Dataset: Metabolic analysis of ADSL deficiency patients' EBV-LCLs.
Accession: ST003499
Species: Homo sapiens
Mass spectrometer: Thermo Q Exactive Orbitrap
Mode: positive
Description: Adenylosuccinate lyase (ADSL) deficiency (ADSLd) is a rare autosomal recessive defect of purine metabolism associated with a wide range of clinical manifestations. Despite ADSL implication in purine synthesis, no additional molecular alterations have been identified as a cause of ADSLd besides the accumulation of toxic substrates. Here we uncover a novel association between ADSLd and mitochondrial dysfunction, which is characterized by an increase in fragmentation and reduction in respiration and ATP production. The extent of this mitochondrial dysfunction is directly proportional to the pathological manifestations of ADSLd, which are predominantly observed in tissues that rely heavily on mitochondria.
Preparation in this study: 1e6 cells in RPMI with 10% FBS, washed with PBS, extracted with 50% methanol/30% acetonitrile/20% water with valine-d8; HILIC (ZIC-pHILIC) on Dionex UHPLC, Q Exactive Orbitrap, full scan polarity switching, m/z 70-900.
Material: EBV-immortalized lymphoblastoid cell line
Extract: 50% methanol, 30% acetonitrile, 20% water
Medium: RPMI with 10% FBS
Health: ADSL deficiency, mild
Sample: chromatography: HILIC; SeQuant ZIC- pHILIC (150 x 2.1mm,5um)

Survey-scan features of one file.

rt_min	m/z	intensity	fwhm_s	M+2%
1.52	496.340	1.8e6	11	-
1.52	522.356	1.2e6	11	-
1.54	200.164	3.1e6	9	-
1.54	244.191	2.7e6	8	-
1.54	476.306	2.6e6	9	-
1.54	226.180	2.4e6	10	-
1.54	520.333	2.2e6	9	-
1.56	186.149	4.0e6	9	-
1.56	432.280	2.6e6	8	-
1.56	290.160	1.1e6	9	-
1.58	388.254	2.8e6	8	-
1.58	226.144	1.7e6	7	-
1.58	371.327	9.0e5	8	-
1.60	172.133	9.2e6	7	-
1.60	171.113	7.6e6	16	-
1.60	344.228	3.0e6	5	-
1.60	343.295	2.7e6	7	-
1.60	109.101	2.0e6	11	-
1.60	155.107	1.1e6	9	-
1.63	302.196	6.4e6	5	-
1.63	166.097	5.3e6	13	-
1.63	300.202	3.5e6	5	-
1.63	207.124	1.3e6	14	-
1.63	158.118	1.1e6	11	-
1.63	283.175	1.0e6	5	-
1.65	189.113	8.8e6	7	8
1.65	170.118	5.7e6	6	28
1.65	247.166	5.2e6	6	-
1.65	239.139	4.7e6	6	-
1.65	195.123	3.6e6	6	-
1.65	239.149	3.4e6	5	-
1.65	188.128	3.3e6	6	-
1.65	144.982	3.3e6	27	-
1.65	146.118	2.2e6	7	-
1.65	256.175	2.0e6	5	-
1.65	184.133	1.6e6	6	-
1.65	372.186	1.4e6	4	-
1.65	198.149	1.3e6	6	-
1.65	202.144	1.2e6	5	-
1.65	142.123	1.1e6	6	-
1.65	210.110	1.1e6	4	-
1.65	231.124	1.0e6	6	-
1.65	216.159	9.9e5	7	-
1.65	139.018	9.5e5	5	-
1.67	155.081	1.3e6	7	-
1.67	152.071	9.4e5	5	-
1.69	171.113	1.8e7	5	-
1.69	124.087	1.1e7	15	2
1.69	190.107	7.0e6	19	-
1.69	114.091	2.3e6	7	-
1.71	101.071	1.1e7	32	-
1.71	104.071	8.6e6	32	-
1.71	194.085	5.4e6	21	-
1.71	125.071	3.4e6	14	-
1.71	271.075	1.6e6	7	-
1.71	148.097	1.3e6	35	-
1.71	189.123	1.0e6	27	-
1.73	246.170	1.3e6	10	-
1.75	220.118	5.0e6	9	-
1.77	212.095	5.1e7	22	5
1.77	171.113	1.7e7	17	-
1.77	141.113	1.3e6	34	-
1.81	234.077	5.4e6	30	5
1.83	232.154	3.9e6	10	-
1.83	338.342	1.2e6	49	-
1.85	369.352	3.0e6	21	-
2.06	83.060	8.0e6	61	-
2.08	172.097	3.5e6	34	-
2.21	185.129	2.4e6	31	-
2.23	195.123	1.4e6	22	10
2.27	144.982	7.4e6	24	-
2.27	114.091	3.4e6	26	-
2.27	146.980	3.2e6	16	-
2.29	172.097	5.9e6	10	-
2.29	151.097	1.4e6	14	-
2.29	130.086	1.0e6	15	-
2.31	171.113	6.6e6	14	-
2.31	170.118	1.1e6	9	-
2.31	160.076	9.0e5	25	-
2.33	232.154	2.5e6	11	-
2.33	128.954	1.9e6	31	-
2.33	220.118	1.6e6	12	-
2.54	189.113	1.6e7	10	-
2.54	166.098	1.2e7	11	1
2.54	143.082	7.3e6	145	-
2.54	104.107	3.8e6	9	-
2.54	146.980	3.7e6	16	-
2.54	207.124	2.3e6	105	-
2.54	233.915	1.5e6	11	-
2.54	88.076	1.5e6	72	-
2.54	86.096	1.5e6	9	-
2.54	235.913	1.3e6	11	-
2.56	302.196	2.8e6	5	-
2.56	231.124	2.2e6	6	-
2.56	225.135	1.7e6	5	-
2.56	102.091	1.4e6	10	-
2.56	230.140	1.2e6	15	-
2.58	202.180	1.0e8	5	-
2.58	124.087	5.9e7	5	-
2.58	247.167	1.2e7	5	-
2.58	239.139	8.0e6	7	-
2.58	229.155	1.8e6	5	-
2.58	213.113	1.7e6	6	-
2.58	261.121	1.3e6	9	-
2.58	81.045	1.0e6	84	-
2.58	343.295	9.7e5	5	-
2.58	496.340	9.0e5	5	-
2.60	123.055	3.5e7	5	-
2.60	118.086	2.4e7	9	-
2.60	271.075	1.4e7	6	4
2.60	125.071	1.1e7	5	-
2.60	188.092	1.1e7	6	8
2.60	165.114	8.4e6	7	-
2.60	170.118	8.0e6	4	-
2.60	83.060	7.1e6	19	-
2.60	139.050	5.9e6	4	-
2.60	188.128	4.6e6	5	-
2.60	167.093	4.2e6	5	-
2.60	121.040	3.9e6	5	-
2.60	204.123	2.5e6	5	-
2.60	210.110	2.4e6	5	-
2.60	298.097	1.9e6	5	-
2.60	326.378	1.7e6	6	-
2.60	152.071	1.6e6	14	-
2.60	170.092	1.5e6	5	-
2.60	142.123	1.2e6	5	-
2.60	102.074	1.1e6	6	-
2.60	184.133	1.0e6	6	-
2.60	263.096	9.2e5	5	-
2.60	290.269	8.9e5	5	-
2.62	168.066	2.4e6	6	-
2.62	150.055	9.6e5	8	-
2.62	156.102	9.4e5	10	-
2.62	174.112	8.9e5	8	-
2.67	246.170	7.5e6	9	-
2.67	104.071	4.9e6	20	-
2.69	134.081	1.2e6	8	-
2.71	170.081	1.7e7	8	1
2.81	242.100	1.8e6	24	-
2.88	220.118	1.3e7	24	-
2.88	171.113	8.2e6	48	-
2.88	166.098	6.3e6	11	-
2.88	146.980	3.3e6	14	-
2.92	83.060	5.9e6	13	-
2.94	232.154	2.8e7	11	1
2.94	304.300	9.7e5	29	-
2.98	114.091	1.1e6	13	-
3.00	101.071	1.0e7	11	-
3.02	83.060	6.6e6	20	-
3.02	146.980	2.8e6	24	-
3.05	150.113	6.7e6	28	1
3.11	180.102	2.5e6	13	-
3.11	128.954	1.8e6	69	-
3.19	268.104	3.8e6	13	-
3.24	198.087	1.3e6	24	-
3.34	136.062	1.1e6	19	-
3.40	115.070	1.1e6	5	-
3.49	218.139	3.0e7	14	1
3.49	227.125	1.5e6	9	-
3.49	241.155	8.8e5	259	-
3.51	114.066	4.3e7	11	-
3.51	83.060	6.5e6	13	-
3.51	166.098	5.8e6	9	-
3.51	136.048	2.7e6	12	-
3.51	88.076	1.2e6	34	-
3.53	101.071	1.1e7	16	-
3.53	146.980	2.5e6	24	-
3.59	83.060	6.1e6	6	-
3.59	165.114	3.4e6	8	-
3.68	171.113	8.5e6	19	-
3.70	166.086	1.4e7	10	-
3.70	120.081	4.1e6	18	-
3.78	114.091	1.1e6	14	-
3.82	132.102	1.0e6	13	-
3.95	130.050	8.0e6	32	-
3.95	137.046	3.7e6	14	3
3.95	159.028	2.1e6	10	-
3.95	241.079	1.3e6	29	-
4.01	234.077	5.6e6	161	-
4.01	219.098	4.6e6	30	-
4.01	171.076	1.3e6	30	-
4.03	104.071	7.1e6	138	-
4.03	146.980	2.6e6	19	-
4.03	276.101	1.4e6	18	7
4.03	114.091	1.1e6	27	-
4.08	144.102	1.0e6	16	-
4.10	228.098	1.2e6	16	-
4.14	112.051	4.6e6	15	-
4.18	88.076	1.3e6	32	-
4.26	171.113	1.0e7	42	-
4.26	165.114	4.0e6	76	-
4.26	86.096	3.7e6	16	-
4.26	88.076	1.2e6	9	-
4.26	173.128	1.1e6	19	-
4.26	189.087	1.0e6	29	-
4.37	166.097	6.3e6	49	-
4.37	162.076	2.9e6	20	-
4.37	146.980	2.8e6	39	-
4.37	114.091	1.1e6	10	-
4.39	204.123	1.5e8	18	1
4.43	119.090	2.8e6	8	-
4.46	204.133	1.1e6	18	-
4.50	119.090	3.7e6	6	-
4.52	88.076	1.2e6	9	-
4.54	127.073	1.8e6	15	-
4.58	114.091	1.1e6	10	-
4.58	118.081	8.9e5	11	-
4.62	118.086	1.3e8	18	-
4.62	166.098	5.5e6	25	-
4.64	86.096	5.2e6	15	-
4.67	83.060	6.6e6	13	-
4.67	123.055	1.1e6	23	-
4.67	118.082	9.8e5	13	-
4.69	132.102	5.2e7	19	-
4.71	83.060	7.1e6	41	-
4.71	150.058	2.5e6	5	-
4.71	166.107	1.6e6	16	-
4.75	171.113	8.7e6	25	-
4.79	123.055	1.5e6	18	-
4.81	150.058	5.4e6	6	-
4.86	114.091	1.0e6	8	-
4.92	150.058	6.5e6	14	-
4.92	139.050	1.8e6	32	-
4.92	248.149	1.6e6	23	-
4.92	133.032	1.4e6	20	4
4.92	114.091	1.1e6	24	-
4.94	203.139	1.8e6	20	-
5.05	123.055	1.2e6	22	-
5.13	171.113	9.6e6	19	-
5.13	88.076	1.2e6	15	-
5.15	166.098	6.5e6	20	-
5.15	125.071	3.0e6	88	-
5.19	101.071	1.1e7	11	-
5.21	124.087	9.5e6	48	-
5.21	171.113	9.4e6	25	-
5.21	83.060	6.8e6	19	-
5.21	166.098	6.3e6	24	-
5.21	143.082	5.2e6	32	-
5.21	146.980	2.9e6	30	-
5.21	128.954	1.8e6	100	-
5.21	205.097	8.9e5	19	-
5.34	101.071	1.1e7	4	-
5.34	133.134	1.0e6	15	-
5.47	236.149	1.2e6	22	-
5.49	101.071	1.1e7	11	-
5.53	104.071	6.2e6	28	-
5.59	146.980	2.5e6	24	-
5.66	83.060	6.2e6	11	-
5.70	104.071	6.5e6	6	-
5.70	166.098	6.1e6	11	-
5.70	189.123	1.4e6	37	-
5.70	88.076	1.3e6	6	-
5.70	114.091	1.1e6	20	-
5.72	126.136	5.3e6	5	-
5.76	81.045	9.1e5	164	-
5.78	88.076	1.3e6	5	-
5.85	171.113	1.0e7	18	-
5.85	124.087	9.5e6	52	-
5.85	83.060	7.0e6	11	-
5.85	144.982	6.5e6	116	-
5.85	166.097	6.1e6	6	-
5.85	143.082	5.1e6	46	-
5.85	165.114	3.8e6	61	-
5.85	146.980	2.7e6	14	-
5.85	88.076	1.2e6	6	-
5.87	126.136	3.7e7	6	-
5.87	193.118	2.3e6	15	-
5.91	80.131	5.9e6	8	-
5.91	166.097	5.1e6	20	-
5.91	114.091	1.2e6	5	-
6.06	125.130	2.3e6	11	-
6.06	126.141	8.9e5	18	-
6.08	146.980	2.1e6	16	-
6.08	364.268	1.3e6	19	-
6.08	198.124	1.1e6	21	-
6.10	126.136	1.2e8	19	1
6.10	80.131	1.4e7	10	-
6.10	171.113	9.9e6	20	-
6.10	83.060	7.0e6	20	-
6.10	194.085	4.7e6	74	-
6.10	167.163	3.7e6	19	-
6.14	117.074	1.1e6	5	-
6.23	143.082	3.9e6	5	-
6.29	116.071	1.9e8	6	-
6.29	70.065	1.7e6	6	-
6.31	124.087	8.3e6	10	-
6.31	143.082	4.2e6	11	-
6.33	170.092	3.2e6	44	-
6.33	88.076	1.3e6	46	-
6.35	116.071	3.3e8	4	-
6.37	83.060	7.3e6	11	-
6.41	116.066	2.9e6	14	-
6.43	157.097	4.0e6	11	-
6.43	116.105	1.0e6	11	-
6.48	116.071	5.5e8	7	-
6.48	117.074	2.8e7	9	-
6.48	83.060	7.2e6	8	-
6.48	160.034	1.1e6	24	-
6.52	117.074	3.6e7	15	-
6.52	157.097	6.0e6	18	-
6.52	116.076	1.6e6	24	-
6.54	116.105	1.5e6	18	-
6.54	231.134	1.5e6	16	-
6.54	116.085	1.2e6	21	-
6.54	138.053	1.0e6	24	-
6.56	116.074	2.7e6	28	-
6.56	116.059	1.9e6	7	-
6.56	117.068	1.7e6	10	-
6.58	70.065	6.3e6	19	-
6.58	116.075	3.7e6	23	-
6.58	116.082	2.4e6	9	34
6.58	126.136	2.4e6	15	-
6.58	116.079	9.9e5	10	-
6.60	83.060	8.2e6	18	-
6.60	116.084	2.4e6	20	35
6.60	81.045	9.4e5	43	-
6.64	327.158	6.2e6	16	5
6.64	165.114	2.9e6	25	-
6.64	116.058	1.8e6	14	-
6.66	124.087	8.2e6	16	-
6.66	354.202	9.0e5	30	-
6.68	143.082	3.7e6	16	-
6.71	104.071	1.6e6	6	-
6.77	90.091	9.9e5	20	-
6.79	709.073	1.1e6	16	-
6.79	717.061	1.0e6	16	-
6.81	713.067	2.1e6	16	84
6.81	711.069	1.8e6	16	-
6.85	83.060	6.1e6	9	-
6.85	166.098	5.1e6	19	-
6.85	143.082	4.7e6	10	-
6.96	114.091	9.7e5	71	-
6.98	239.139	3.3e6	174	-
6.98	170.092	3.2e6	6	-
6.98	88.076	1.1e6	19	-
7.00	166.098	5.3e6	9	-
7.06	166.097	5.5e6	5	-
7.08	158.092	2.3e6	19	-
7.12	101.071	1.0e7	8	-
7.12	171.113	9.2e6	34	-
7.21	143.082	1.2e7	34	1
7.27	136.076	1.4e6	28	-
7.27	114.091	1.1e6	11	-
7.29	122.081	3.7e7	25	-
7.29	165.055	1.1e6	21	-
7.31	182.081	6.7e6	21	-
7.31	123.085	1.8e6	18	-
7.35	88.076	1.3e6	20	-
7.38	333.169	1.3e6	27	-
7.42	162.112	1.6e8	10	-
7.48	165.113	3.9e6	114	-
7.48	125.071	3.2e6	71	-
7.50	146.980	2.7e6	58	-
7.52	114.091	1.1e6	20	-
7.52	141.114	1.0e6	62	-
7.54	162.112	2.0e8	18	1
7.69	101.071	1.3e7	58	-
7.69	124.087	1.0e7	226	-
7.69	171.113	1.0e7	10	-
7.69	143.082	5.1e6	19	-
7.80	114.091	9.4e5	10	-
7.82	160.133	4.3e6	18	-
7.84	146.118	2.5e7	23	-
7.84	171.113	9.9e6	9	-
7.84	144.102	2.4e6	9	-
7.92	160.133	3.0e6	9	-
7.95	144.102	2.8e6	10	-
7.97	114.091	1.0e6	30	-
8.03	166.098	5.7e6	15	-
8.03	166.053	4.9e6	16	5
8.03	143.082	4.7e6	62	-
8.09	101.071	9.2e6	8	-
8.13	205.068	1.0e6	28	-
8.33	101.071	9.9e6	8	-
8.33	166.098	5.5e6	14	-
8.33	175.108	2.3e6	19	-
8.60	146.980	2.7e6	9	-
8.62	128.954	1.9e6	113	-
8.71	104.071	8.1e6	8	-
8.73	144.982	7.1e6	158	-
8.73	166.098	5.2e6	9	-
8.73	146.980	3.1e6	18	-
8.73	125.071	2.9e6	95	-
8.73	114.091	1.1e6	19	-
8.87	158.154	5.1e6	14	-
8.94	171.113	1.4e7	65	-
8.94	158.154	5.3e6	15	-
8.94	141.114	1.2e6	178	-
8.96	166.098	5.0e6	9	-
9.00	171.113	1.2e7	5	-
9.02	102.055	1.1e6	9	-
9.08	120.066	6.7e6	13	-
9.08	88.076	1.6e6	111	-
9.11	171.113	1.3e7	5	-
9.11	143.082	3.9e6	13	-
9.11	149.129	2.9e6	15	-
9.11	167.049	2.2e6	6	-
9.11	102.055	1.2e6	10	-
9.11	169.986	1.1e6	30	-
9.19	171.113	1.4e7	26	-
